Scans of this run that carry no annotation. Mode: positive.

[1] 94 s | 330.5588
1. 162.054,100
2. 190.048,14
3. 202.016,12
4. 208.059,25
5. 228.050,13
6. 238.037,16
7. 256.047,18
8. 264.017,22
9. 282.026,61
10. 300.036,26

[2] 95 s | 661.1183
1. 162.054,11
2. 202.017,6
3. 208.058,18
4. 246.005,6
5. 264.017,17
6. 282.026,43
7. 453.060,100
8. 454.063,22
9. 471.071,29
10. 472.074,12

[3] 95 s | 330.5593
1. 162.054,100
2. 190.048,25
3. 208.058,24
4. 210.044,10
5. 238.035,11
6. 254.036,8
7. 256.052,10
8. 264.014,8
9. 282.027,59
10. 300.035,9

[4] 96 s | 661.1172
1. 208.058,18
2. 220.029,7
3. 246.005,10
4. 264.015,17
5. 282.027,49
6. 300.037,14
7. 453.060,100
8. 454.064,24
9. 471.070,43
10. 472.073,9

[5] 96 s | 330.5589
1. 162.053,100
2. 163.059,15
3. 190.049,18
4. 192.033,10
5. 208.058,34
6. 238.035,12
7. 256.046,12
8. 264.015,16
9. 282.026,64
10. 300.039,17

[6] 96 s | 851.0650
1. 219.204,3
2. 230.041,100
3. 231.048,13
4. 233.073,3
5. 437.081,11
6. 438.078,10
7. 439.070,9
8. 457.080,3
9. 644.010,14
10. 645.014,5

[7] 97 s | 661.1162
1. 162.055,10
2. 208.060,16
3. 256.044,8
4. 264.015,17
5. 273.022,7
6. 282.026,42
7. 283.031,7
8. 453.060,100
9. 454.063,21
10. 471.066,41

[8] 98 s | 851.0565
1. 230.039,100
2. 231.043,13
3. 232.050,4
4. 248.051,4
5. 411.088,2
6. 437.079,8
7. 439.075,3
8. 644.009,10
9. 644.148,3
10. 645.026,5

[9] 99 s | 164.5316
1. 90.951,15
2. 117.060,26
3. 136.047,15
4. 141.022,14
5. 142.019,59
6. 144.036,28
7. 146.057,20
8. 153.026,34
9. 162.029,100
10. 162.052,35

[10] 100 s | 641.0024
1. 365.078,12
2. 393.970,14
3. 472.544,11
4. 498.004,12
5. 521.868,11
6. 601.960,12
7. 602.027,34
8. 603.030,10
9. 622.044,12
10. 641.006,100

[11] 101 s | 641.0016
1. 145.019,10
2. 186.959,10
3. 391.984,11
4. 465.029,12
5. 577.979,10
6. 599.951,12
7. 602.020,34
8. 603.016,12
9. 603.985,10
10. 641.001,100

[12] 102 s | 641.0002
1. 228.972,9
2. 453.077,10
3. 477.980,10
4. 517.994,11
5. 521.018,12
6. 540.010,9
7. 582.016,20
8. 602.020,86
9. 603.039,10
10. 641.005,100

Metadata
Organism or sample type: Homo sapiens
MS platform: impact
Study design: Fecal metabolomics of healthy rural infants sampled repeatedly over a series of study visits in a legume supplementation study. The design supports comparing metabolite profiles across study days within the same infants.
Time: day 24
Clinical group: healthy
Material: feces
Method: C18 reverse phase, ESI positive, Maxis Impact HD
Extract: ethanol-water (9:1)
Title: Malawi Legume Study
